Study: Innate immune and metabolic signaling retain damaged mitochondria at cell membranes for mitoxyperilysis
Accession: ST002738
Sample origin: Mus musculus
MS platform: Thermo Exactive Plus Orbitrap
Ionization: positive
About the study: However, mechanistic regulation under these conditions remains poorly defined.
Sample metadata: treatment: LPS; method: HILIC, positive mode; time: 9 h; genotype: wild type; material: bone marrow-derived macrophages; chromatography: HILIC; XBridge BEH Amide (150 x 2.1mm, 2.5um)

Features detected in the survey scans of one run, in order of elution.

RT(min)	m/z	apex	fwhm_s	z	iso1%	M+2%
6.57	86.0599	2.7e5	186	-	-	-
6.57	123.1166	2.2e5	83	-	-	-
6.64	99.0803	2.2e5	78	-	-	-
6.68	126.1024	9.3e5	94	-	-	-
6.68	74.0794	5.5e5	38	-	-	-
6.68	74.0897	2.8e5	49	-	-	-
6.68	148.0868	2.7e5	58	-	-	-
6.72	101.0345	2.6e6	99	-	-	-
6.72	152.0453	2.0e5	22	-	-	-
6.75	181.1333	7.5e5	198	-	-	-
6.75	102.0912	3.6e5	63	-	-	-
6.75	97.0885	2.1e5	108	-	-	-
6.79	243.1697	9.3e5	117	1	16	-
6.79	270.2501	3.2e5	90	-	-	-
6.79	141.0850	3.2e5	81	-	-	-
6.83	97.0760	1.8e6	43	-	-	-
6.83	119.0814	7.6e5	67	-	-	-
6.83	112.0868	5.1e5	34	-	-	-
6.83	165.1133	5.0e5	45	-	-	-
6.83	181.1081	4.8e5	56	-	-	-
6.83	151.0977	4.6e5	78	-	-	-
6.83	140.1181	3.7e5	83	-	-	-
6.83	109.0759	3.1e5	54	-	-	-
6.83	153.1133	3.1e5	31	-	-	-
6.83	114.0661	2.5e5	139	-	-	-
6.83	178.1085	2.2e5	108	-	-	-
6.83	176.0929	2.0e5	117	-	-	-
6.87	154.0973	6.0e5	34	-	-	-
6.87	150.1024	5.9e5	49	-	-	-
6.87	87.0552	3.1e5	114	-	-	-
6.87	95.0854	2.6e5	45	-	-	-
6.87	116.0705	2.0e5	110	-	-	-
6.90	346.2213	8.9e5	29	1	18	-
6.90	83.0495	6.5e5	52	-	-	-
6.94	125.0820	3.2e6	9	1	6	-
6.94	107.0603	2.5e6	22	1	8	-
6.94	135.0790	2.1e6	11	-	-	-
6.94	202.1085	1.6e6	43	1	12	-
6.94	94.0525	1.2e6	11	-	-	-
6.94	138.0661	9.5e5	92	-	-	-
